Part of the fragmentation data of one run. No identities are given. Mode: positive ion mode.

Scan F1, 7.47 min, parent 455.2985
Peak m/z | Abund
---: | ---:
455.2999 | 999
453.3136 | 56
452.3210 | 44
437.3442 | 94
435.3496 | 50
427.3667 | 34
412.3155 | 44
409.2862 | 56
396.3205 | 42
317.1310 | 36
283.2658 | 76
262.1539 | 48
227.1682 | 38
223.1189 | 32
221.1483 | 92
221.1066 | 56
210.0316 | 48
203.0471 | 50
194.9433 | 42
173.1177 | 92
173.0101 | 42
171.0103 | 56
153.0048 | 62
139.1086 | 60
137.0058 | 44
126.1016 | 40
124.1179 | 42
120.0795 | 52
98.9866 | 88
95.0136 | 64

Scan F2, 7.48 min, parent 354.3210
Peak m/z | Abund
---: | ---:
354.3179 | 639
350.3123 | 46
349.3125 | 93
333.2993 | 78
332.3078 | 269
331.3026 | 999
329.2947 | 27
327.2710 | 21
314.2958 | 79
313.2930 | 164
312.2773 | 20
295.2789 | 55
275.2383 | 20
177.1315 | 30
153.1697 | 22
149.1002 | 24
147.0824 | 75
141.0632 | 19
135.0823 | 28
132.0916 | 22
131.0886 | 216
121.0675 | 47
118.0726 | 19
117.0714 | 96
111.0636 | 39
107.0491 | 42
100.0645 | 19
99.0599 | 81
97.1007 | 41
97.0478 | 26
95.0143 | 92
93.0357 | 55
83.0835 | 25
79.0187 | 34
77.0035 | 165
75.0252 | 161

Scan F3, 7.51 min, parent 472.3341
Peak m/z | Abund
---: | ---:
472.3322 | 25
470.5413 | 13
470.3172 | 510
469.3140 | 999
469.1997 | 11
429.3206 | 12
310.2796 | 10
309.2781 | 73
283.2659 | 14
239.1172 | 13
214.0684 | 10
188.0719 | 18
177.1145 | 15
173.0233 | 10
155.0187 | 11
133.0841 | 21
109.0974 | 12
89.0571 | 22

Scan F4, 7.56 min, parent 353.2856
Peak m/z | Abund
---: | ---:
349.3108 | 166
333.3078 | 30
332.3073 | 293
331.3023 | 999
313.2925 | 324
295.2781 | 68
215.1834 | 34
187.1540 | 30
183.2107 | 34
149.1014 | 54
147.0829 | 187
145.1039 | 49
135.0838 | 30
131.0874 | 171
129.0722 | 42
127.1449 | 36
127.0924 | 59
121.0673 | 62
118.0733 | 25
117.0731 | 247
113.0783 | 131
111.1170 | 32
111.0606 | 39
109.1021 | 58
107.0512 | 42
100.1231 | 25
99.0617 | 114
97.1008 | 64
97.0477 | 32
95.0852 | 30
95.0148 | 94
93.0350 | 77
89.0396 | 36
79.0203 | 67
77.0041 | 165
75.0257 | 138

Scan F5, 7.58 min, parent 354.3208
Peak m/z | Abund
---: | ---:
354.3175 | 376
350.3192 | 32
349.3144 | 83
333.3056 | 29
332.3058 | 258
331.3029 | 999
314.2958 | 27
313.2902 | 269
295.2810 | 55
283.0788 | 21
261.9440 | 21
254.2957 | 29
243.2175 | 23
161.0983 | 21
151.0921 | 21
149.0996 | 42
147.0837 | 74
139.0682 | 22
135.0840 | 51
131.0887 | 222
127.0922 | 22
123.1163 | 23
117.0728 | 143
116.0618 | 22
113.0739 | 38
111.1158 | 24
107.0514 | 46
103.0550 | 39
99.0619 | 102
97.0480 | 30
95.0162 | 140
93.0406 | 39
89.0423 | 35
77.0033 | 112
76.0198 | 21
75.0250 | 101

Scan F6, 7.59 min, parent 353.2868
Peak m/z | Abund
---: | ---:
353.2835 | 74
350.3093 | 29
349.3143 | 114
337.3106 | 18
332.3079 | 219
331.3037 | 999
315.8224 | 22
315.3050 | 18
314.2877 | 31
313.2921 | 304
295.2809 | 62
285.2669 | 21
215.1809 | 24
147.0872 | 36
135.0850 | 40
131.0884 | 135
131.0347 | 17
127.0909 | 20
121.0669 | 36
117.0740 | 226
115.0597 | 20
113.0783 | 102
103.0555 | 56
101.0409 | 23
99.0628 | 100
97.0987 | 46
97.0458 | 29
95.0859 | 20
95.0162 | 78
93.0360 | 37
91.0578 | 17
89.0391 | 40
85.0432 | 26
79.0210 | 40
77.0037 | 135
75.0253 | 127

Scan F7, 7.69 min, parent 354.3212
Peak m/z | Abund
---: | ---:
354.3174 | 449
350.3152 | 19
349.3150 | 78
333.3014 | 53
332.3045 | 224
331.3025 | 999
331.0667 | 16
314.2925 | 24
313.2946 | 203
311.2543 | 20
296.2918 | 20
295.2876 | 50
257.2297 | 20
223.2588 | 17
153.0920 | 19
149.1350 | 16
149.0969 | 30
147.0832 | 47
145.1052 | 43
143.0877 | 16
132.0898 | 20
131.0875 | 128
129.0738 | 16
125.1376 | 34
121.0688 | 35
117.0730 | 97
115.0585 | 23
113.0769 | 16
111.0613 | 18
107.0524 | 39
103.0543 | 35
95.0140 | 31
83.0854 | 26
79.0224 | 21
77.0034 | 205
75.0241 | 100

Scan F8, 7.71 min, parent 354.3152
Peak m/z | Abund
---: | ---:
354.3179 | 555
350.3133 | 23
349.3168 | 97
333.3068 | 34
332.3061 | 254
331.3033 | 999
331.2598 | 38
329.2786 | 17
314.2930 | 41
313.2904 | 272
296.2838 | 28
295.2894 | 52
285.0099 | 16
253.2909 | 17
209.1668 | 19
149.1003 | 44
148.0865 | 23
147.0843 | 41
135.0851 | 17
131.0897 | 135
129.0704 | 28
127.0633 | 17
117.0724 | 130
115.0564 | 25
113.0784 | 22
111.0629 | 28
107.0535 | 21
103.0569 | 27
99.0628 | 53
99.0419 | 22
95.0157 | 65
93.0356 | 68
85.0979 | 17
79.0197 | 56
77.0043 | 92
75.0246 | 46

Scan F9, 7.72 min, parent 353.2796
Peak m/z | Abund
---: | ---:
350.3199 | 54
349.3123 | 128
335.2903 | 38
332.3056 | 222
331.3028 | 999
314.2990 | 36
313.2901 | 292
313.2329 | 29
271.2559 | 22
247.1956 | 24
203.1795 | 23
175.1621 | 30
165.1626 | 24
163.1442 | 24
161.1023 | 26
149.0984 | 54
147.0844 | 48
145.1015 | 28
135.0851 | 39
131.0889 | 85
131.0222 | 25
117.0735 | 164
115.0544 | 40
113.0783 | 35
111.1153 | 25
111.0605 | 22
109.0995 | 30
107.0518 | 41
99.0617 | 40
97.0996 | 32
95.0178 | 36
89.0401 | 76
83.0865 | 50
79.0222 | 25
77.0029 | 51
75.0240 | 142

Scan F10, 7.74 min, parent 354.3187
Peak m/z | Abund
---: | ---:
354.3203 | 613
350.3184 | 21
350.2643 | 21
349.3150 | 69
338.3486 | 17
336.3055 | 21
333.3074 | 57
332.3049 | 226
331.3038 | 999
314.2931 | 110
313.2932 | 286
312.3273 | 17
295.2838 | 35
275.2421 | 20
235.2079 | 16
164.1179 | 16
149.0992 | 33
147.0832 | 66
135.0845 | 48
132.0905 | 18
131.0897 | 90
127.0958 | 34
121.0685 | 38
117.0735 | 95
111.1150 | 30
103.0570 | 26
101.0375 | 20
99.0625 | 80
97.1053 | 16
95.0138 | 23
93.0373 | 15
85.0986 | 21
85.0461 | 16
79.0205 | 26
77.0049 | 87
75.0249 | 53

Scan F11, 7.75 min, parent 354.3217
Peak m/z | Abund
---: | ---:
354.3183 | 425
349.3134 | 136
343.7206 | 19
338.2773 | 17
333.3102 | 83
332.3063 | 204
331.3553 | 21
331.3024 | 999
314.2960 | 34
313.2919 | 348
296.2877 | 30
295.2797 | 69
245.2009 | 27
230.1520 | 19
229.2019 | 17
147.0834 | 86
145.1062 | 44
141.0426 | 19
135.0901 | 29
131.0882 | 177
129.0733 | 41
127.1503 | 22
127.0952 | 58
117.0734 | 63
113.0791 | 32
111.0639 | 28
107.0520 | 19
99.0559 | 17
95.0157 | 100
93.0350 | 42
92.8882 | 30
85.0439 | 23
83.0848 | 49
79.0002 | 20
77.0033 | 105
75.0265 | 23

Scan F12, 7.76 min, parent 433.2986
Peak m/z | Abund
---: | ---:
433.3012 | 999
431.3588 | 91
431.2966 | 83
431.2607 | 54
410.3066 | 51
310.2873 | 155
309.2765 | 449
273.1540 | 50
269.0963 | 63
267.0909 | 106
247.0135 | 59
232.0125 | 53
231.1922 | 59
231.0211 | 84
229.0079 | 162
217.0127 | 73
214.9983 | 83
214.9819 | 58
213.0077 | 373
211.9905 | 114
210.9898 | 64
198.9911 | 248
198.0128 | 132
197.0146 | 426
196.9772 | 150
195.9950 | 74
194.9954 | 142
181.9853 | 50
179.0046 | 69
177.1152 | 50
176.1611 | 54
171.0080 | 61
155.0129 | 51
119.0886 | 48
111.0825 | 56
98.9832 | 216

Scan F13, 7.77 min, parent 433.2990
Peak m/z | Abund
---: | ---:
433.2996 | 999
431.3631 | 137
310.2991 | 78
310.2750 | 125
309.2769 | 354
301.0962 | 76
299.1232 | 74
284.2716 | 78
281.1104 | 114
268.0878 | 139
265.2526 | 74
255.2318 | 132
247.0144 | 193
232.9996 | 137
231.0221 | 85
229.0019 | 352
214.9913 | 110
213.0077 | 753
211.0275 | 72
210.9931 | 125
205.1206 | 78
198.9950 | 258
197.0080 | 331
196.9731 | 96
194.9984 | 291
183.9930 | 72
181.9800 | 116
180.9830 | 146
179.0011 | 235
164.9851 | 105
154.0048 | 134
152.9977 | 74
135.0802 | 119
103.0400 | 90
98.9845 | 600
82.0740 | 85

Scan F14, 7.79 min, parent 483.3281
Peak m/z | Abund
---: | ---:
483.3292 | 999
481.3471 | 689
481.2338 | 52
480.5448 | 43
480.1902 | 36
467.3379 | 73
465.2809 | 43
458.4623 | 48
445.3047 | 45
441.3130 | 36
363.3211 | 36
357.6688 | 50
346.2451 | 36
342.2833 | 40
323.2680 | 48
323.2386 | 65
317.3280 | 50
263.1984 | 54
232.2325 | 36
232.1996 | 36
221.1379 | 36
219.2099 | 37
217.1910 | 37
207.0357 | 37
171.0125 | 134
155.0163 | 36
153.0035 | 65
137.0100 | 47
127.0730 | 63
125.0617 | 51
123.0847 | 43
121.1088 | 47
118.9919 | 58
117.0893 | 39
115.0732 | 37
87.0425 | 34

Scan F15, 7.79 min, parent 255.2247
Peak m/z | Abund
---: | ---:
239.1481 | 949
237.2192 | 475
236.1615 | 624
226.8982 | 450
215.9420 | 425
214.0570 | 500
211.1691 | 524
204.8935 | 824
197.0353 | 524
169.1566 | 400
155.9767 | 599
135.1142 | 974
122.1077 | 749
119.0857 | 724
115.0719 | 649
109.0995 | 475
97.0997 | 999
89.0606 | 599

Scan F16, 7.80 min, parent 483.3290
Peak m/z | Abund
---: | ---:
483.3297 | 860
481.5508 | 53
481.3517 | 999
480.3688 | 61
468.3741 | 65
468.3515 | 47
467.3308 | 98
466.4283 | 43
463.3987 | 65
462.8604 | 51
297.2596 | 67
286.1849 | 51
284.2682 | 47
272.2420 | 43
255.2383 | 71
244.2148 | 59
239.1559 | 61
239.1121 | 86
221.0345 | 57
209.1564 | 82
201.1593 | 55
201.1289 | 53
195.1249 | 82
178.8404 | 47
172.0624 | 45
171.0934 | 57
171.0178 | 102
163.0238 | 59
155.0179 | 151
140.1134 | 63
137.0950 | 75
137.0064 | 106
125.1332 | 47
123.0803 | 88
109.0998 | 141
81.0714 | 65

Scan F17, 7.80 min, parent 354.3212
Peak m/z | Abund
---: | ---:
354.3191 | 483
350.3197 | 27
349.3130 | 67
349.2649 | 27
333.3037 | 45
332.3054 | 262
331.3040 | 999
314.2971 | 82
313.2935 | 270
295.2799 | 70
275.2423 | 27
261.2291 | 28
251.2773 | 23
191.1493 | 27
158.9260 | 22
155.1773 | 27
149.0968 | 19
147.0832 | 39
145.1028 | 52
135.0841 | 57
131.0891 | 69
127.1485 | 19
121.0692 | 37
117.0731 | 93
107.0533 | 38
103.0571 | 21
101.0408 | 21
99.0615 | 21
95.0160 | 80
93.0401 | 21
85.1002 | 44
85.0423 | 20
83.0823 | 22
79.0187 | 23
77.0052 | 51
75.0258 | 57

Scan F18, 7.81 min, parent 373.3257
Peak m/z | Abund
---: | ---:
373.3250 | 999
371.3327 | 42
371.2294 | 38
359.3126 | 54
357.0570 | 73
356.0711 | 98
355.3345 | 50
355.0660 | 77
350.2070 | 80
341.3135 | 61
336.7602 | 46
331.3113 | 44
330.3357 | 55
313.2974 | 78
311.3022 | 42
309.2761 | 36
300.0549 | 59
285.0116 | 63
284.2605 | 38
280.1269 | 50
269.9788 | 63
267.2661 | 44
267.0016 | 50
266.2434 | 44
265.2498 | 48
247.2370 | 38
243.1769 | 42
179.1842 | 73
175.0801 | 44
155.0200 | 40
140.0747 | 50
137.0466 | 48
132.0906 | 54
131.0916 | 38
95.0118 | 44
75.0211 | 61

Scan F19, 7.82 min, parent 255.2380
Peak m/z | Abund
---: | ---:
246.9407 | 999
219.2103 | 515
217.9677 | 697
203.8762 | 545
202.8589 | 666
180.9301 | 666
175.1170 | 545
169.1576 | 787
162.1354 | 545
143.0859 | 697
136.1181 | 969
111.1157 | 575
111.0789 | 818
95.0796 | 575
94.0716 | 485
93.0649 | 909

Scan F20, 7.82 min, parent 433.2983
Peak m/z | Abund
---: | ---:
433.2973 | 999
431.3038 | 86
415.3492 | 205
414.3518 | 173
409.3038 | 92
319.3085 | 105
283.0735 | 89
281.1077 | 224
267.0966 | 97
247.0115 | 251
231.0218 | 97
230.2075 | 92
229.9984 | 143
229.0027 | 642
216.9935 | 97
215.0016 | 238
214.9891 | 213
214.0078 | 97
213.0039 | 297
210.9917 | 173
200.9864 | 119
198.9919 | 554
197.0139 | 597
195.9970 | 108
194.9973 | 435
194.9432 | 113
180.9803 | 275
178.9973 | 111
177.1671 | 84
171.0171 | 248
155.0158 | 113
150.0704 | 146
137.0098 | 154
123.1102 | 95
119.0837 | 86
98.9822 | 427

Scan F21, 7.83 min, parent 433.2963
Peak m/z | Abund
---: | ---:
433.3001 | 990
431.3729 | 107
431.3068 | 283
415.3547 | 294
415.2103 | 101
414.3492 | 771
309.2864 | 141
284.2738 | 118
283.2604 | 141
268.0862 | 115
267.0940 | 231
248.0106 | 136
233.9957 | 127
232.9981 | 113
232.0237 | 104
230.9998 | 133
229.9975 | 118
229.0009 | 563
215.9868 | 222
215.0070 | 173
214.9864 | 231
213.0056 | 797
210.9911 | 191
198.9966 | 375
197.9686 | 118
197.0122 | 578
196.9758 | 188
194.9971 | 390
183.9965 | 144
181.0009 | 147
180.9790 | 127
179.0010 | 347
151.0782 | 234
98.9849 | 999
98.1096 | 110
85.1023 | 312

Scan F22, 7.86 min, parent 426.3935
Peak m/z | Abund
---: | ---:
426.3977 | 830
424.3214 | 68
424.1992 | 37
410.3928 | 47
409.3865 | 253
408.3854 | 999
408.2964 | 88
407.3079 | 54
382.3299 | 45
380.3916 | 117
365.8912 | 39
310.3097 | 73
290.2231 | 47
267.2654 | 44
243.2847 | 166
242.2857 | 400
239.0568 | 41
220.2091 | 42
202.0961 | 39
185.1386 | 122
184.1351 | 465
171.0125 | 54
169.0298 | 44
167.1239 | 39
166.1234 | 195
149.0456 | 45
139.0940 | 52
138.1274 | 278
137.0108 | 49
127.1531 | 58
123.0771 | 45
121.1026 | 110
107.0854 | 37
97.0989 | 63
95.0142 | 54
85.0275 | 36

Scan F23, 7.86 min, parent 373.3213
Peak m/z | Abund
---: | ---:
373.3247 | 999
357.0656 | 99
356.3151 | 70
356.0739 | 152
355.0792 | 120
354.3165 | 79
353.3335 | 85
329.2918 | 50
327.3425 | 58
311.2831 | 73
299.0577 | 58
295.2783 | 96
287.0070 | 70
286.0078 | 76
227.2037 | 61
155.1420 | 91
147.0827 | 99
141.1169 | 114
127.1535 | 58
121.0660 | 105
113.0768 | 70
112.0662 | 70
91.0513 | 67
79.0211 | 67

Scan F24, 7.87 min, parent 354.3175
Peak m/z | Abund
---: | ---:
354.3196 | 597
350.3145 | 116
349.3106 | 119
333.3047 | 66
332.3039 | 288
331.3033 | 999
314.2965 | 125
313.2935 | 355
297.2791 | 37
149.1003 | 71
147.0825 | 236
145.1031 | 86
139.0828 | 32
135.0821 | 91
131.0897 | 408
124.0857 | 32
121.0692 | 117
117.0719 | 159
113.0777 | 221
111.0632 | 57
107.0502 | 32
102.0413 | 37
101.0406 | 123
99.0621 | 100
97.0945 | 37
97.0461 | 51
95.0152 | 158
93.9955 | 42
93.0367 | 98
89.0419 | 120
85.0992 | 34
85.0458 | 64
83.0846 | 43
79.0221 | 32
77.0043 | 323
75.0254 | 221

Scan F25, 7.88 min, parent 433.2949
Peak m/z | Abund
---: | ---:
433.2949 | 999
431.2965 | 151
401.3146 | 62
354.3178 | 86
284.0815 | 67
283.2643 | 116
283.0917 | 86
281.1068 | 81
268.0885 | 52
267.0882 | 60
247.0192 | 143
233.9956 | 52
232.9952 | 94
230.0047 | 98
229.0006 | 610
217.0025 | 76
215.9922 | 73
214.9891 | 322
213.0079 | 381
210.9900 | 166
199.9873 | 60
199.0077 | 99
198.9915 | 111
197.0111 | 356
195.0866 | 60
194.9977 | 277
182.9948 | 75
182.9752 | 72
180.9774 | 80
180.0029 | 78
179.0039 | 78
164.9859 | 109
156.0219 | 70
137.0130 | 52
103.0712 | 59
98.9830 | 181

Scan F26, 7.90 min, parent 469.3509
Peak m/z | Abund
---: | ---:
469.3524 | 999
467.5206 | 54
467.3650 | 43
467.3277 | 65
466.5445 | 47
434.3058 | 38
412.2790 | 54
391.3745 | 36
348.2235 | 31
311.2959 | 105
286.9987 | 32
263.2324 | 33
252.2093 | 38
239.1096 | 69
234.9182 | 38
225.1857 | 38
217.9591 | 50
215.1818 | 34
212.9527 | 33
177.1120 | 40
171.1381 | 88
171.0182 | 89
169.9136 | 45
165.1648 | 37
153.0069 | 34
151.1602 | 51
133.0901 | 38
129.0445 | 41
119.0830 | 38
112.0915 | 43
97.1009 | 59
91.0550 | 47
89.0581 | 41
87.0453 | 41
83.0858 | 40
79.0554 | 31

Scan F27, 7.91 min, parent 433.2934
Peak m/z | Abund
---: | ---:
433.2979 | 999
431.3816 | 100
431.2822 | 49
417.2722 | 59
385.3233 | 38
363.7410 | 42
311.3149 | 41
283.0839 | 90
281.1057 | 91
267.0928 | 187
247.0156 | 68
232.9303 | 37
230.9977 | 93
228.9983 | 227
214.9989 | 141
213.0064 | 206
210.9924 | 188
200.0125 | 50
199.0007 | 106
198.0174 | 47
197.0126 | 225
196.9765 | 212
195.9938 | 65
194.9980 | 275
182.9943 | 39
180.9832 | 75
180.0026 | 87
179.0010 | 84
173.0276 | 38
172.9952 | 48
164.9828 | 60
152.9908 | 48
138.0233 | 37
125.0636 | 39
98.9843 | 207
83.0523 | 44

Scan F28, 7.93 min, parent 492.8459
Peak m/z | Abund
---: | ---:
490.3405 | 26
475.3921 | 33
473.3763 | 32
391.3075 | 33
389.2989 | 39
381.2390 | 27
339.0878 | 24
337.2052 | 24
327.2061 | 29
312.2953 | 115
312.2254 | 27
311.2944 | 999
309.2635 | 33
293.2713 | 29
292.3039 | 24
274.8972 | 26
269.3036 | 40
232.1236 | 26
227.2005 | 39
221.1391 | 45
199.1241 | 34
193.1185 | 26
186.1830 | 30
177.1125 | 201
171.0142 | 56
155.1000 | 25
153.0655 | 28
153.0012 | 33
137.1343 | 32
133.0854 | 232
124.0821 | 27
111.1155 | 46
102.0665 | 30
89.0594 | 161
87.0442 | 30
81.0683 | 97

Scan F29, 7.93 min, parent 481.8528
Peak m/z | Abund
---: | ---:
480.2860 | 39
479.3346 | 120
479.2733 | 66
467.3366 | 39
463.3987 | 275
462.7764 | 44
458.2818 | 40
442.8693 | 39
396.3029 | 39
351.1996 | 42
318.7595 | 40
312.2837 | 57
311.2965 | 999
267.2627 | 108
259.1045 | 49
249.2630 | 47
237.1937 | 70
233.0634 | 52
227.0795 | 42
192.0287 | 40
189.1301 | 42
188.1086 | 44
155.0404 | 50
151.1479 | 39
150.1331 | 40
133.0851 | 58
121.0998 | 57
112.1209 | 40
100.1250 | 58
89.0603 | 73
87.0399 | 110

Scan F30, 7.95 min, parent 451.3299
Peak m/z | Abund
---: | ---:
449.3172 | 35
441.2576 | 40
433.3362 | 40
433.2972 | 102
339.9944 | 49
327.2040 | 39
312.3029 | 267
311.2957 | 999
284.0931 | 45
267.2716 | 61
267.0056 | 42
249.0745 | 59
227.2069 | 40
223.1535 | 35
221.1340 | 66
219.1190 | 46
183.1745 | 94
177.1137 | 153
153.1555 | 46
153.0922 | 36
141.1577 | 39
137.1340 | 49
134.0894 | 52
133.0867 | 334
125.1344 | 39
125.0976 | 43
113.0945 | 35
102.0717 | 58
98.9844 | 45
97.0984 | 40
91.0510 | 62
89.0586 | 362
87.0424 | 62
85.1001 | 42
85.0626 | 46
83.0850 | 37

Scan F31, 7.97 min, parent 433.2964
Peak m/z | Abund
---: | ---:
433.2958 | 999
408.2993 | 69
268.0587 | 76
267.0947 | 117
249.0640 | 69
247.0117 | 227
232.9977 | 69
230.0000 | 130
229.0019 | 279
215.9894 | 74
214.0087 | 220
213.0051 | 344
210.9957 | 106
208.0003 | 54
204.9929 | 58
199.9865 | 113
198.9915 | 190
197.0119 | 684
196.9774 | 188
194.9947 | 298
184.9784 | 60
183.0001 | 93
180.9942 | 76
179.0015 | 376
173.0012 | 84
166.9882 | 65
165.9935 | 58
164.9846 | 212
155.0209 | 71
151.0727 | 58
137.1089 | 63
135.0832 | 65
133.0827 | 58
119.0853 | 71
118.9755 | 67
98.9829 | 136

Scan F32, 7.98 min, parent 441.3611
Peak m/z | Abund
---: | ---:
439.4149 | 512
425.3365 | 414
407.2143 | 463
401.3571 | 902
395.2603 | 512
385.3481 | 707
381.3271 | 487
375.3647 | 463
359.2986 | 536
359.0264 | 463
311.2929 | 560
308.2650 | 463
303.3137 | 731
272.2101 | 487
271.0069 | 756
263.2757 | 682
239.1172 | 463
203.1273 | 560
200.0403 | 634
187.1493 | 512
137.0060 | 463
125.1324 | 999
103.0357 | 560
87.0433 | 609

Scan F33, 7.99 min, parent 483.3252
Peak m/z | Abund
---: | ---:
483.3275 | 999
481.2411 | 65
480.5359 | 92
464.2989 | 52
450.3795 | 70
438.8111 | 65
412.3013 | 56
378.3035 | 65
371.3289 | 47
363.3658 | 45
363.3331 | 83
361.3021 | 50
349.2062 | 56
339.0939 | 63
313.2800 | 72
284.2546 | 56
264.1982 | 59
263.1549 | 54
241.2597 | 68
241.1062 | 72
239.1165 | 52
226.0413 | 54
215.1405 | 72
214.1581 | 74
206.1142 | 54
186.1565 | 74
185.0289 | 47
171.0165 | 101
156.0243 | 43
155.0201 | 99
153.0023 | 133
137.0102 | 162
109.1041 | 43
95.0475 | 52
85.0986 | 83
77.0069 | 63

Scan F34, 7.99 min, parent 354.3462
Peak m/z | Abund
---: | ---:
350.3204 | 18
349.3104 | 117
333.3047 | 41
332.3058 | 254
331.3033 | 999
314.3013 | 44
313.2916 | 252
295.2846 | 60
271.2467 | 19
251.2684 | 20
181.1314 | 21
149.1028 | 45
147.0834 | 126
142.1090 | 26
131.0896 | 109
121.0682 | 26
118.0761 | 19
117.0717 | 171
113.0787 | 53
111.1186 | 19
111.0612 | 37
107.0527 | 32
99.1144 | 28
99.0621 | 39
97.1016 | 46
97.0446 | 21
95.0161 | 76
93.0364 | 29
89.0419 | 52
87.0828 | 17
85.0998 | 29
85.0489 | 17
83.0846 | 24
79.0189 | 56
77.0044 | 140
75.0254 | 73

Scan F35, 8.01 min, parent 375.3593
Peak m/z | Abund
---: | ---:
373.3271 | 999
372.3904 | 62
359.2888 | 68
355.3260 | 58
343.2372 | 101
343.0835 | 62
304.2891 | 62
298.2833 | 104
282.0564 | 81
253.0795 | 84
221.1846 | 58
161.1014 | 110
151.0730 | 81
147.1203 | 58
135.1158 | 62
134.0948 | 71
133.0831 | 58
125.1294 | 62
117.0722 | 52
77.0053 | 58

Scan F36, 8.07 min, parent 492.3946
Peak m/z | Abund
---: | ---:
490.4170 | 25
490.3571 | 36
476.3637 | 27
475.4173 | 42
475.3710 | 64
473.3822 | 58
463.8776 | 36
463.3674 | 30
457.3849 | 50
445.2336 | 36
429.3795 | 39
400.3712 | 30
392.3223 | 31
313.3059 | 53
312.2992 | 279
311.2971 | 999
283.2638 | 164
263.1645 | 42
241.1117 | 31
241.0900 | 30
239.1042 | 36
236.8862 | 38
228.2275 | 58
221.0974 | 25
177.1071 | 50
171.0139 | 80
147.1176 | 36
137.0060 | 55
135.9922 | 34
114.0621 | 34
109.0994 | 41
103.0364 | 31
89.0528 | 34
85.1005 | 45

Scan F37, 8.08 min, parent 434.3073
Peak m/z | Abund
---: | ---:
415.3092 | 176
351.1870 | 163
298.1080 | 176
297.1161 | 180
283.0909 | 171
282.1098 | 389
281.1037 | 339
268.0976 | 163
267.0979 | 163
249.0713 | 184
247.0168 | 255
233.9986 | 155
232.9993 | 468
230.9983 | 146
230.0019 | 289
229.0045 | 999
215.9828 | 197
214.9879 | 895
214.0049 | 184
213.0053 | 978
199.0126 | 355
198.0092 | 205
197.0140 | 660
196.9743 | 243
195.9953 | 197
194.9958 | 636
182.9957 | 539
181.0104 | 213
180.9798 | 761
180.0012 | 171
178.9994 | 690
164.9881 | 339
152.9973 | 159
135.0264 | 171
98.9846 | 945
89.9842 | 171

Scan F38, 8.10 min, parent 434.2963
Peak m/z | Abund
---: | ---:
434.2979 | 999
431.3629 | 124
419.3509 | 128
414.3401 | 222
301.1146 | 152
284.0889 | 124
283.0831 | 288
281.1460 | 124
268.0811 | 233
267.0900 | 447
247.0136 | 237
232.9960 | 315
231.0025 | 206
230.0040 | 284
229.0022 | 692
216.9166 | 175
215.9852 | 152
214.9873 | 910
213.0076 | 571
210.9955 | 295
201.1314 | 128
200.9877 | 159
198.9922 | 338
198.0139 | 159
197.0089 | 910
196.9777 | 264
195.9962 | 222
194.9954 | 598
182.9818 | 124
180.9981 | 198
180.9780 | 253
179.0059 | 190
119.0838 | 120
98.9843 | 385
95.0867 | 120
87.0850 | 128

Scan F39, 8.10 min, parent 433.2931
Peak m/z | Abund
---: | ---:
433.2980 | 999
431.3314 | 33
312.2968 | 36
311.3014 | 57
303.1143 | 32
301.0625 | 33
283.0806 | 69
281.1118 | 67
270.0980 | 40
268.0888 | 31
267.0908 | 168
247.0130 | 97
232.9956 | 60
229.0006 | 194
216.9973 | 31
214.9854 | 99
214.0023 | 44
213.0052 | 315
211.9826 | 33
210.9978 | 73
205.1225 | 36
200.9978 | 37
199.0130 | 44
198.9930 | 65
197.0112 | 300
196.9780 | 34
194.9943 | 127
182.9990 | 38
180.9827 | 55
179.0967 | 31
179.0035 | 201
166.9810 | 40
164.9855 | 92
143.8925 | 45
116.9972 | 34
98.9859 | 64

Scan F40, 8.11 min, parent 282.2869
Peak m/z | Abund
---: | ---:
265.2622 | 464
264.2711 | 500
263.2356 | 803
251.2291 | 535
219.2165 | 553
205.1936 | 999
197.1508 | 571
183.1598 | 446
181.1576 | 446
169.1569 | 732
141.1566 | 392
113.0586 | 410
111.1101 | 464
99.0429 | 785
93.0710 | 357
85.1047 | 571
84.0910 | 571
81.0684 | 285
79.0516 | 392

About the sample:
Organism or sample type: Homo sapiens
Acquired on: maXis
Study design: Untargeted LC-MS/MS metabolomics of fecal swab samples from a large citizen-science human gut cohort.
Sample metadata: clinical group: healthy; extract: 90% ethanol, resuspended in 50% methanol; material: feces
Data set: AmericanGut3K dataset
